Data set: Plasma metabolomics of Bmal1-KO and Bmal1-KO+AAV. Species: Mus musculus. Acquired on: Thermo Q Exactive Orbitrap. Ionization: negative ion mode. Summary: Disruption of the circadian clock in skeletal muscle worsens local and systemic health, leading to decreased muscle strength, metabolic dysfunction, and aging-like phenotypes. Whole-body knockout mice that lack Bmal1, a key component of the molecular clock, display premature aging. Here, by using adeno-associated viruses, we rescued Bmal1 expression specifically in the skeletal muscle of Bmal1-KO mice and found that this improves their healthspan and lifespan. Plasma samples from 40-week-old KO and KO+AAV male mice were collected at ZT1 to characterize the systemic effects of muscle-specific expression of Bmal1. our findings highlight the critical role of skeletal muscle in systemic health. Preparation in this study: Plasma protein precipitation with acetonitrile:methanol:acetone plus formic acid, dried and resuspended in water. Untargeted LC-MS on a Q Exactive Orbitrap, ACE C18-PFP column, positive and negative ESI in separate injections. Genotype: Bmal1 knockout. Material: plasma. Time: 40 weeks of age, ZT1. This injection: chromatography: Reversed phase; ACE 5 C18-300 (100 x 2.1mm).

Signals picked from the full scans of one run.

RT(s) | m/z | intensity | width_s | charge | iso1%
82 | 128.035 | 1.9e5 | 2 | - | -
82 | 188.056 | 1.8e5 | 2 | - | -
82 | 239.065 | 1.4e5 | 3 | - | -
82 | 126.905 | 1.0e5 | 4 | - | -
82 | 217.083 | 8.2e5 | 3 | 1 | 11
82 | 89.111 | 6.9e5 | 2 | - | -
82 | 163.061 | 1.3e5 | 2 | - | -
82 | 219.009 | 9.3e4 | 1 | - | -
82 | 346.111 | 1.4e5 | 2 | - | -
82 | 99.009 | 1.2e5 | 8 | - | -
82 | 218.103 | 9.3e4 | 2 | - | -
82 | 390.137 | 5.2e5 | 2 | 1 | 17
82 | 314.100 | 3.7e5 | 2 | - | -
82 | 446.127 | 1.7e5 | 2 | - | -
82 | 316.098 | 1.4e5 | 2 | - | -
83 | 279.009 | 5.7e5 | 9 | - | -
83 | 336.083 | 1.9e5 | 2 | - | -
83 | 468.108 | 9.6e4 | 1 | - | -
83 | 203.996 | 1.2e5 | 2 | - | -
83 | 264.963 | 1.0e5 | 3 | - | -
83 | 166.996 | 8.5e5 | 8 | 1 | 6
83 | 313.018 | 5.0e5 | 4 | 1 | 11
83 | 202.972 | 4.2e5 | 4 | - | -
83 | 147.018 | 2.4e5 | 4 | - | -
83 | 176.056 | 1.2e5 | 2 | - | -
83 | 169.061 | 1.2e5 | 3 | - | -
83 | 210.088 | 1.1e5 | 2 | - | -
83 | 459.087 | 1.0e5 | 3 | - | -
83 | 335.000 | 1.7e5 | 3 | - | -
83 | 204.970 | 1.4e5 | 3 | - | -
84 | 224.955 | 2.3e5 | 4 | - | -
84 | 234.983 | 1.6e5 | 5 | - | -
84 | 142.014 | 9.8e4 | 4 | - | -
85 | 234.134 | 1.6e5 | 3 | - | -
85 | 299.122 | 1.5e5 | 3 | - | -
85 | 209.066 | 2.8e5 | 35 | - | -
86 | 133.050 | 4.3e5 | 3 | - | -
86 | 88.937 | 2.0e5 | 1 | - | -
86 | 258.995 | 1.8e5 | 9 | - | -
86 | 172.985 | 9.7e4 | 16 | - | -
86 | 233.030 | 4.2e5 | 5 | 1 | 10
86 | 146.028 | 3.5e5 | 5 | - | -
86 | 96.969 | 1.9e5 | 39 | - | -
86 | 158.015 | 1.7e5 | 21 | - | -
86 | 264.018 | 1.1e5 | 16 | - | -
86 | 245.031 | 1.5e5 | 3 | - | -
86 | 299.085 | 4.2e5 | 3 | - | -
86 | 428.083 | 1.4e5 | 6 | 1 | 20
87 | 282.029 | 1.6e5 | 15 | - | -
87 | 217.119 | 2.1e5 | 4 | - | -
87 | 257.078 | 1.7e5 | 3 | 1 | 21
88 | 146.046 | 6.5e5 | 4 | 1 | 6
88 | 347.109 | 5.2e5 | 3 | 1 | 16
88 | 91.028 | 5.1e5 | 6 | - | -
88 | 293.054 | 3.1e5 | 4 | 1 | 14
88 | 303.083 | 2.7e5 | 3 | - | -
88 | 160.842 | 1.3e5 | 7 | - | -
88 | 162.839 | 1.2e5 | 7 | - | -
88 | 369.091 | 1.1e5 | 3 | 1 | 10
88 | 140.035 | 2.1e5 | 3 | - | -
88 | 188.949 | 1.4e5 | 8 | - | -
89 | 229.083 | 3.8e5 | 4 | 1 | 11
89 | 171.041 | 3.1e5 | 4 | 1 | 11
90 | 89.111 | 1.7e5 | 3 | - | -
90 | 220.976 | 4.9e5 | 3 | 1 | 7
90 | 163.061 | 1.4e5 | 3 | - | -
91 | 372.023 | 2.9e5 | 3 | 1 | 18
91 | 278.124 | 6.9e5 | 4 | 1 | 12
91 | 188.093 | 2.8e5 | 4 | 1 | 10
91 | 308.038 | 1.2e5 | 4 | - | -
91 | 319.076 | 7.1e5 | 3 | 1 | 12
91 | 157.025 | 3.5e5 | 3 | 1 | 4
91 | 411.084 | 2.4e5 | 3 | 1 | 17
91 | 220.939 | 2.0e5 | 6 | - | -
91 | 164.039 | 1.4e5 | 3 | - | -
91 | 112.017 | 1.2e5 | 3 | - | -
91 | 387.063 | 1.2e5 | 3 | 1 | 12
91 | 173.020 | 1.1e5 | 3 | - | -
91 | 351.056 | 2.2e5 | 5 | - | -
91 | 322.027 | 1.6e5 | 4 | - | -
91 | 100.040 | 1.3e5 | 3 | - | -
91 | 372.070 | 1.2e5 | 4 | - | -
91 | 619.154 | 9.4e4 | 3 | 1 | 34
91 | 328.044 | 2.9e5 | 4 | - | -
91 | 218.026 | 1.3e5 | 4 | - | -
91 | 278.001 | 1.1e5 | 4 | - | -
91 | 276.031 | 1.1e5 | 3 | 1 | 9
92 | 221.012 | 3.3e5 | 1 | - | -
92 | 104.953 | 3.1e5 | 1 | - | -
92 | 284.018 | 2.0e5 | 3 | 1 | 8
92 | 71.013 | 1.8e5 | 6 | - | -
92 | 80.974 | 1.8e5 | 1 | - | -
92 | 162.957 | 1.4e5 | 1 | - | -
92 | 273.990 | 1.1e5 | 2 | - | -
92 | 232.005 | 1.0e5 | 3 | - | -
92 | 313.113 | 9.6e4 | 1 | - | -
92 | 379.135 | 2.0e5 | 3 | - | -
92 | 134.054 | 1.7e5 | 3 | 1 | 15
92 | 396.124 | 1.4e5 | 3 | 1 | 9
92 | 308.073 | 1.3e5 | 3 | - | -
93 | 132.066 | 8.4e5 | 3 | 1 | 6
93 | 359.070 | 2.0e5 | 4 | - | -
93 | 204.087 | 1.4e5 | 4 | - | -
93 | 287.086 | 1.7e5 | 3 | - | -
94 | 181.995 | 2.1e5 | 3 | - | -
96 | 153.030 | 7.0e5 | 3 | 1 | 6
96 | 311.049 | 6.1e5 | 3 | 1 | 12
96 | 357.054 | 9.5e4 | 3 | 1 | 9
96 | 355.075 | 8.0e5 | 3 | 1 | 15
96 | 301.020 | 3.0e5 | 3 | 1 | 10
96 | 487.131 | 1.3e5 | 2 | 1 | 20
96 | 227.103 | 5.7e5 | 4 | 1 | 10
97 | 134.047 | 1.2e5 | 4 | - | -
97 | 223.075 | 1.4e5 | 3 | 1 | 16
98 | 218.982 | 2.4e5 | 27 | 1 | 6
99 | 221.012 | 7.1e5 | 1 | - | -
99 | 225.061 | 6.9e5 | 1 | 1 | 7
99 | 143.035 | 5.7e5 | 1 | 1 | 6
99 | 104.954 | 5.0e5 | 1 | - | -
99 | 186.045 | 4.4e5 | 1 | - | -
99 | 200.965 | 3.8e5 | 9 | 1 | 5
99 | 124.007 | 3.3e5 | 1 | - | -
99 | 71.013 | 2.6e5 | 1 | - | -
99 | 145.062 | 2.4e5 | 1 | - | -
99 | 170.944 | 1.9e5 | 1 | - | -
99 | 293.049 | 1.7e5 | 1 | - | -
99 | 238.932 | 1.6e5 | 1 | - | -
99 | 160.842 | 1.5e5 | 4 | - | -
99 | 162.839 | 1.4e5 | 4 | - | -
99 | 126.905 | 1.4e5 | 1 | - | -
99 | 204.941 | 1.3e5 | 1 | - | -
99 | 393.006 | 1.1e5 | 1 | - | -
99 | 206.939 | 9.1e4 | 1 | - | -
99 | 180.973 | 2.0e5 | 18 | - | -
99 | 204.988 | 1.5e5 | 1 | - | -
99 | 248.960 | 1.3e5 | 1 | - | -
99 | 226.971 | 9.7e4 | 1 | - | -
100 | 206.049 | 1.9e5 | 4 | - | -
100 | 169.012 | 1.4e5 | 4 | - | -
100 | 259.043 | 1.5e5 | 4 | 1 | 8
100 | 91.028 | 1.5e5 | 2 | - | -
100 | 206.972 | 9.6e4 | 19 | - | -
101 | 112.016 | 5.1e5 | 4 | - | -
101 | 111.009 | 2.2e5 | 4 | - | -
101 | 135.012 | 2.8e5 | 3 | 1 | 5
101 | 181.012 | 9.9e4 | 4 | - | -
101 | 191.009 | 9.7e4 | 4 | - | -
102 | 245.064 | 4.9e5 | 4 | 1 | 9
102 | 251.077 | 1.0e5 | 4 | - | -
103 | 160.061 | 2.9e5 | 5 | - | -
103 | 217.083 | 2.9e5 | 4 | - | -
104 | 139.051 | 4.9e5 | 3 | 1 | 7
104 | 212.065 | 2.2e5 | 3 | 1 | 7
104 | 102.056 | 1.3e5 | 3 | - | -
104 | 241.044 | 3.9e5 | 4 | - | -
104 | 231.015 | 1.1e5 | 4 | - | -
105 | 130.051 | 6.9e5 | 4 | 1 | 6
105 | 285.070 | 2.3e5 | 4 | 1 | 11
105 | 240.045 | 1.3e5 | 4 | - | -
105 | 91.028 | 1.2e5 | 2 | - | -
105 | 278.054 | 4.0e5 | 3 | 1 | 9
105 | 248.077 | 2.5e5 | 4 | 1 | 11
105 | 292.104 | 7.1e5 | 4 | 1 | 14
105 | 202.072 | 5.9e5 | 4 | 1 | 9
105 | 332.110 | 4.6e5 | 3 | 1 | 14
105 | 238.048 | 3.8e5 | 4 | - | -
106 | 196.072 | 1.0e5 | 3 | - | -
106 | 90.027 | 5.6e5 | 9 | - | -
106 | 241.033 | 2.2e5 | 4 | - | -
106 | 85.029 | 9.1e4 | 6 | - | -
106 | 197.006 | 2.3e5 | 4 | 1 | 8
107 | 346.055 | 7.1e5 | 3 | 1 | 12
107 | 220.065 | 1.5e5 | 4 | 1 | 12
107 | 158.046 | 1.2e5 | 4 | - | -
107 | 310.096 | 4.2e5 | 4 | 1 | 14
109 | 131.035 | 3.9e5 | 4 | 1 | 6
109 | 199.022 | 1.2e5 | 4 | 1 | 7
109 | 243.048 | 1.7e5 | 4 | - | -
110 | 116.035 | 2.3e5 | 6 | - | -
110 | 146.938 | 2.3e5 | 18 | - | -
111 | 224.999 | 2.2e5 | 23 | - | -
111 | 190.928 | 2.1e5 | 18 | - | -
111 | 115.003 | 1.2e5 | 5 | 1 | 7
111 | 174.002 | 1.5e5 | 11 | - | -
111 | 171.041 | 1.4e5 | 3 | 1 | 6
112 | 174.956 | 7.6e5 | 19 | - | -
112 | 198.936 | 9.7e4 | 19 | - | -
113 | 290.088 | 2.4e5 | 6 | - | -
113 | 228.049 | 1.9e5 | 4 | 1 | 8
113 | 350.109 | 1.0e5 | 4 | - | -
114 | 215.053 | 1.7e5 | 3 | 1 | 8
114 | 272.075 | 1.5e5 | 4 | 1 | 12
114 | 171.027 | 5.8e5 | 3 | - | -
115 | 90.027 | 4.3e5 | 3 | - | -
116 | 240.049 | 6.5e5 | 2 | 1 | 9
116 | 264.009 | 1.6e5 | 2 | 1 | 8
116 | 308.098 | 1.5e5 | 2 | 1 | 12
116 | 213.013 | 1.3e5 | 2 | - | -
116 | 185.994 | 3.9e5 | 3 | 1 | 6
117 | 165.005 | 4.3e5 | 2 | - | -
117 | 160.842 | 2.3e5 | 1 | - | -
117 | 162.839 | 2.3e5 | 1 | - | -
117 | 243.063 | 1.6e5 | 3 | 1 | 11
117 | 253.907 | 1.3e5 | 1 | - | -
117 | 257.993 | 1.5e5 | 3 | - | -
117 | 257.077 | 4.4e5 | 2 | 1 | 12
117 | 147.030 | 4.1e5 | 3 | 1 | 6
117 | 220.028 | 2.5e5 | 2 | - | -
117 | 288.876 | 9.2e4 | 2 | - | -
118 | 129.033 | 1.2e5 | 3 | - | -
118 | 256.093 | 9.6e4 | 3 | - | -
118 | 386.033 | 1.1e5 | 2 | - | -
118 | 90.027 | 4.0e5 | 6 | - | -
118 | 508.055 | 1.6e5 | 2 | 1 | 29
119 | 296.063 | 4.3e5 | 3 | 1 | 14
119 | 229.021 | 1.2e5 | 3 | - | -
119 | 257.016 | 6.1e5 | 4 | 1 | 8
119 | 166.013 | 5.2e5 | 4 | - | -
119 | 166.800 | 1.4e5 | 2 | - | -
119 | 373.005 | 2.7e5 | 3 | 1 | 15
119 | 278.998 | 2.5e5 | 4 | - | -
120 | 124.015 | 5.0e5 | 4 | 1 | 4
120 | 167.245 | 3.7e5 | 2 | - | -
120 | 525.058 | 3.6e5 | 3 | 1 | 22
120 | 419.000 | 1.6e5 | 4 | - | -
120 | 503.078 | 1.3e5 | 2 | - | -
120 | 335.683 | 9.3e4 | 2 | - | -
120 | 547.040 | 5.1e5 | 3 | 1 | 20
120 | 166.794 | 3.2e5 | 1 | - | -
120 | 541.023 | 1.4e5 | 3 | 1 | 14
120 | 693.088 | 1.3e5 | 3 | 1 | 21
120 | 459.111 | 1.2e5 | 5 | 1 | 19
120 | 183.015 | 3.3e5 | 4 | - | -
120 | 264.988 | 3.8e5 | 4 | - | -
120 | 173.081 | 3.2e5 | 4 | 1 | 11
120 | 425.018 | 1.4e5 | 4 | - | -
121 | 379.012 | 1.4e5 | 4 | - | -
121 | 286.969 | 1.2e5 | 5 | - | -
121 | 281.001 | 1.1e5 | 5 | 1 | 14
121 | 296.978 | 2.7e5 | 5 | 1 | 12
121 | 312.951 | 1.4e5 | 5 | - | -
121 | 279.034 | 3.1e5 | 7 | 1 | 9
121 | 224.979 | 2.7e5 | 7 | - | -
121 | 359.049 | 1.4e5 | 2 | - | -
122 | 288.120 | 1.5e5 | 3 | 1 | 21
122 | 302.996 | 1.4e5 | 5 | - | -
122 | 226.976 | 9.6e4 | 3 | - | -
122 | 381.029 | 4.2e5 | 3 | 1 | 13
122 | 256.990 | 1.4e5 | 3 | - | -
122 | 173.009 | 1.1e5 | 4 | - | -
122 | 111.009 | 3.7e5 | 5 | 1 | 7
122 | 203.997 | 3.0e5 | 4 | 1 | 6
122 | 202.072 | 1.1e5 | 3 | - | -
123 | 166.051 | 8.0e5 | 4 | - | -
123 | 259.007 | 1.6e5 | 4 | - | -
123 | 280.988 | 1.4e5 | 4 | - | -
124 | 213.001 | 2.0e5 | 4 | 1 | 7
124 | 88.040 | 9.3e4 | 4 | - | -
124 | 160.842 | 2.4e5 | 3 | 1 | 2
124 | 89.991 | 9.3e4 | 42 | - | -
125 | 313.065 | 1.7e5 | 27 | - | -
125 | 215.032 | 1.1e5 | 13 | 1 | 4
125 | 90.027 | 3.6e5 | 16 | - | -
125 | 145.062 | 2.2e5 | 3 | 1 | 6
125 | 208.965 | 1.5e5 | 3 | - | -
125 | 235.984 | 1.1e5 | 4 | - | -
126 | 218.994 | 6.3e5 | 4 | 1 | 6
126 | 78.985 | 2.9e5 | 4 | - | -
126 | 325.003 | 1.1e5 | 2 | 1 | 10
126 | 263.020 | 2.9e5 | 3 | 1 | 7
126 | 131.054 | 1.0e5 | 6 | 1 | 10
126 | 207.931 | 9.7e4 | 14 | - | -
126 | 198.038 | 2.0e5 | 6 | 1 | 9
127 | 174.956 | 8.4e5 | 14 | 1 | 4
127 | 137.035 | 4.8e5 | 3 | 1 | 7
127 | 158.978 | 2.7e5 | 14 | 1 | 14
127 | 146.983 | 1.6e5 | 12 | - | -
128 | 198.936 | 1.1e5 | 14 | - | -
128 | 224.999 | 1.1e5 | 6 | 1 | 7
128 | 157.012 | 7.5e5 | 13 | - | -
128 | 201.038 | 3.4e5 | 5 | 1 | 7
128 | 146.938 | 2.5e5 | 14 | - | -
128 | 180.973 | 1.7e5 | 13 | 1 | 4
128 | 178.977 | 3.0e5 | 14 | - | -
128 | 102.956 | 1.5e5 | 13 | - | -
128 | 269.087 | 9.2e4 | 6 | 1 | 13
128 | 190.928 | 2.3e5 | 14 | - | -
128 | 174.002 | 1.3e5 | 6 | - | -
129 | 229.083 | 1.7e5 | 4 | 1 | 11
129 | 169.048 | 1.5e5 | 3 | 1 | 6
130 | 153.067 | 7.1e5 | 3 | 1 | 8
130 | 221.054 | 2.0e5 | 3 | 1 | 8
130 | 245.125 | 9.8e4 | 3 | 1 | 11
130 | 125.022 | 2.0e5 | 4 | 1 | 5
131 | 232.046 | 2.4e5 | 7 | 1 | 11
131 | 214.035 | 1.6e5 | 6 | - | -
132 | 182.991 | 8.6e5 | 4 | 1 | 6
132 | 160.842 | 5.6e5 | 3 | 1 | 3
132 | 71.013 | 2.4e5 | 5 | - | -
132 | 227.017 | 1.4e5 | 4 | 1 | 9
132 | 164.836 | 1.6e5 | 3 | 1 | 5
132 | 252.996 | 1.6e5 | 3 | 1 | 10
132 | 172.962 | 1.6e5 | 4 | 1 | 6
134 | 129.019 | 2.8e5 | 5 | 1 | 6
135 | 241.033 | 2.6e5 | 3 | 1 | 7
136 | 215.053 | 7.2e5 | 4 | 1 | 8
136 | 175.024 | 6.4e5 | 6 | 1 | 8
136 | 217.020 | 1.0e5 | 6 | - | -
137 | 188.017 | 2.0e5 | 4 | - | -
137 | 160.998 | 6.6e5 | 6 | - | -
137 | 162.996 | 2.1e5 | 6 | - | -
137 | 359.027 | 1.0e5 | 4 | - | -
137 | 291.039 | 4.8e5 | 4 | 1 | 11
137 | 232.997 | 4.1e5 | 7 | - | -
137 | 239.014 | 3.9e5 | 6 | - | -
137 | 261.006 | 1.7e5 | 3 | 1 | 9
137 | 187.001 | 1.2e5 | 6 | - | -
137 | 297.056 | 5.0e5 | 4 | 1 | 11
137 | 202.964 | 2.7e5 | 4 | - | -
137 | 283.103 | 1.9e5 | 4 | 1 | 14
137 | 214.077 | 1.7e5 | 4 | - | -
137 | 96.969 | 1.7e5 | 24 | - | -
138 | 245.043 | 2.7e5 | 3 | - | -
138 | 323.134 | 2.2e5 | 3 | 1 | 13
138 | 259.998 | 2.1e5 | 4 | - | -
138 | 349.081 | 1.1e5 | 3 | 1 | 10
138 | 207.087 | 1.0e5 | 3 | - | -
138 | 275.062 | 1.6e5 | 4 | - | -
138 | 215.073 | 7.7e5 | 3 | 1 | 11
138 | 312.108 | 2.4e5 | 4 | - | -
138 | 119.035 | 1.0e5 | 7 | - | -
139 | 231.045 | 7.5e5 | 4 | - | -
139 | 265.092 | 4.5e5 | 4 | 1 | 12
139 | 221.066 | 9.9e4 | 4 | 1 | 11
139 | 389.187 | 6.2e5 | 3 | 1 | 20
139 | 180.016 | 2.6e5 | 3 | 1 | 5
139 | 276.103 | 2.0e5 | 3 | 1 | 13
139 | 333.051 | 1.7e5 | 3 | - | -
139 | 418.140 | 1.1e5 | 3 | - | -
139 | 287.046 | 9.7e4 | 3 | - | -
139 | 258.092 | 2.7e5 | 3 | 1 | 17
139 | 220.939 | 1.8e5 | 7 | - | -
139 | 160.061 | 1.4e5 | 3 | - | -
140 | 304.098 | 4.5e5 | 3 | 1 | 11
140 | 219.008 | 3.5e5 | 3 | 1 | 7
140 | 145.050 | 3.4e5 | 4 | 1 | 7
140 | 191.013 | 2.9e5 | 3 | - | -
140 | 318.086 | 1.2e5 | 3 | 1 | 8
140 | 256.116 | 4.0e5 | 4 | - | -
140 | 576.282 | 2.4e5 | 4 | 1 | 31
140 | 445.187 | 1.2e5 | 4 | 1 | 33
140 | 324.104 | 9.7e4 | 3 | - | -
140 | 491.193 | 1.2e5 | 4 | 1 | 31
140 | 145.014 | 1.0e5 | 4 | - | -
140 | 128.072 | 1.2e5 | 5 | - | -
141 | 547.328 | 6.5e5 | 4 | 1 | 28
141 | 283.163 | 2.3e5 | 4 | 1 | 11
141 | 361.106 | 1.6e5 | 4 | - | -
141 | 202.072 | 1.3e5 | 3 | 1 | 7
141 | 165.022 | 1.4e5 | 3 | - | -
141 | 244.067 | 1.3e5 | 4 | - | -
141 | 462.240 | 4.2e5 | 3 | 1 | 23
141 | 276.017 | 2.6e5 | 5 | 1 | 12
141 | 248.960 | 9.3e4 | 6 | - | -
141 | 272.088 | 6.3e5 | 4 | - | -
141 | 260.045 | 2.7e5 | 4 | - | -
141 | 262.060 | 1.7e5 | 4 | 1 | 11
141 | 102.957 | 1.7e5 | 6 | - | -
141 | 377.150 | 1.5e5 | 3 | 1 | 14
141 | 357.177 | 1.1e5 | 4 | 1 | 23
142 | 226.083 | 3.9e5 | 4 | 1 | 11
142 | 266.062 | 2.5e5 | 4 | - | -
142 | 151.040 | 2.2e5 | 3 | 1 | 10
142 | 180.973 | 1.8e5 | 6 | - | -
142 | 242.101 | 1.5e5 | 4 | 1 | 8
142 | 159.030 | 6.3e5 | 26 | - | -
142 | 157.012 | 6.2e5 | 5 | 1 | 4
142 | 169.050 | 2.9e5 | 4 | 1 | 8
143 | 178.977 | 1.9e5 | 5 | - | -
143 | 216.098 | 7.4e5 | 4 | 1 | 8
143 | 174.956 | 5.0e5 | 6 | 1 | 4
143 | 201.038 | 1.9e5 | 3 | 1 | 7
143 | 198.038 | 4.9e5 | 3 | 1 | 7
143 | 158.978 | 1.4e5 | 6 | - | -
143 | 222.044 | 1.1e5 | 4 | - | -
143 | 242.064 | 1.8e5 | 2 | 1 | 9
143 | 266.025 | 9.4e4 | 2 | - | -
144 | 330.130 | 1.1e5 | 3 | 1 | 12
144 | 283.103 | 1.0e5 | 2 | 1 | 11
144 | 88.040 | 5.0e5 | 3 | - | -
144 | 256.080 | 4.5e5 | 2 | 1 | 10
144 | 283.090 | 1.1e5 | 2 | - | -
144 | 190.928 | 1.0e5 | 5 | - | -
144 | 147.066 | 4.9e5 | 3 | 1 | 6
144 | 146.938 | 1.2e5 | 5 | - | -
144 | 231.045 | 1.2e5 | 2 | - | -
144 | 264.000 | 9.3e4 | 4 | - | -
145 | 160.842 | 1.8e5 | 1 | - | -
145 | 162.839 | 1.6e5 | 2 | - | -
145 | 189.032 | 1.3e5 | 3 | - | -
